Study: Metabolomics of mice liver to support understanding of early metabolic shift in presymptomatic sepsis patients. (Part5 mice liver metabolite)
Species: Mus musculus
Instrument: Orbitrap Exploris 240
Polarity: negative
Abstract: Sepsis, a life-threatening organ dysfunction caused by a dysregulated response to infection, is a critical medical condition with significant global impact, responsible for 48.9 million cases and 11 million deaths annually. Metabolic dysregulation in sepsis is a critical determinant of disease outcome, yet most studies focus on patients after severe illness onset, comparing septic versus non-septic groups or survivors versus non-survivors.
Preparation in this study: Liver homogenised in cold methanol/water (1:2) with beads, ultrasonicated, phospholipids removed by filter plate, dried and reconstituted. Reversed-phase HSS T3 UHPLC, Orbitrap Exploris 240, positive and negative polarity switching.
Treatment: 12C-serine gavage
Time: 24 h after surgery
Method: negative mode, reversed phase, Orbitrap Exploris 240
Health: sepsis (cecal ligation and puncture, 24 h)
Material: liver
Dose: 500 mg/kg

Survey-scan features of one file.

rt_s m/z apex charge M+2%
408 652.835 4.9e4 - -
408 692.374 3.9e4 - -
409 445.267 2.8e5 1 -
409 462.257 2.6e5 - -
409 399.261 2.3e5 1 -
409 479.218 1.6e5 - -
409 364.201 1.5e5 - -
409 486.294 1.3e5 - -
409 638.313 9.5e4 - -
409 390.171 7.9e4 - -
409 458.244 7.1e4 - -
409 179.035 5.8e4 - -
409 923.995 4.9e4 2 -
409 762.441 4.4e4 - -
409 362.175 1.4e5 - -
409 392.219 1.4e5 - -
409 558.315 1.0e5 - -
409 391.220 9.7e4 - -
409 626.770 9.3e4 2 -
409 465.185 9.2e4 - -
409 600.286 8.1e4 - -
409 293.114 7.2e4 - -
409 499.289 6.1e4 - -
409 378.167 5.1e4 - -
409 430.160 4.5e4 - -
409 799.413 4.4e4 - -
409 506.212 4.0e4 - -
410 726.318 1.2e5 2 -
410 606.387 9.8e4 1 -
410 377.041 5.4e4 - -
410 544.263 5.3e4 - -
410 271.065 5.3e4 - -
410 837.458 4.8e4 2 -
411 314.209 3.0e5 - -
411 412.049 2.9e5 - -
411 545.226 1.6e5 - -
411 439.235 1.5e5 - -
411 428.201 1.2e5 - -
411 467.210 1.1e5 - -
411 592.372 8.7e4 - -
411 494.230 7.9e4 - -
411 735.417 6.9e4 - -
411 684.319 6.3e4 - -
411 331.036 6.1e4 - -
411 654.236 5.9e4 - -
411 796.371 5.3e4 1 -
411 313.133 5.1e4 - -
411 431.233 4.7e4 - -
411 402.020 4.5e4 - -
411 286.038 4.3e4 - -
411 629.802 2.3e5 2 -
411 852.461 2.1e5 2 -
411 391.149 2.0e5 1 -
411 499.239 1.9e5 - -
411 230.140 1.7e5 - -
411 421.223 1.1e5 - -
411 414.046 8.9e4 - -
411 236.979 8.6e4 - -
411 385.245 8.5e4 - -
411 875.464 8.5e4 2 -
411 247.119 7.6e4 - -
411 543.315 7.2e4 - -
411 431.251 6.6e4 - -
411 578.356 6.4e4 - -
411 448.242 5.6e4 - -
411 644.258 4.6e4 - -
411 418.084 4.5e4 - -
411 362.133 3.8e4 - -
412 357.948 1.4e5 - -
412 311.943 1.3e5 - -
412 662.289 1.3e5 - -
412 329.953 8.2e4 - -
412 301.914 8.2e4 - -
412 347.919 7.3e4 - -
412 367.052 6.6e4 - -
413 584.292 1.9e5 1 -
413 429.236 1.9e5 - -
413 506.275 1.4e5 - -
413 344.219 1.3e5 - -
413 506.164 1.3e5 - -
413 516.305 1.1e5 - -
413 533.294 1.0e5 - -
413 470.298 9.5e4 - -
413 405.214 9.4e4 - -
413 413.131 7.5e4 - -
413 462.185 6.8e4 - -
413 458.212 6.1e4 - -
413 529.281 5.7e4 - -
413 445.068 5.1e4 - -
413 384.169 4.2e4 - -
413 347.134 4.0e4 - -
413 420.083 3.9e4 - -
413 217.108 1.8e5 - -
413 785.387 1.7e5 1 -
413 739.844 1.1e5 2 -
413 172.098 1.0e5 - -
413 662.374 1.0e5 2 -
413 443.251 8.9e4 - -
413 401.220 8.1e4 - -
413 525.254 4.2e4 - -
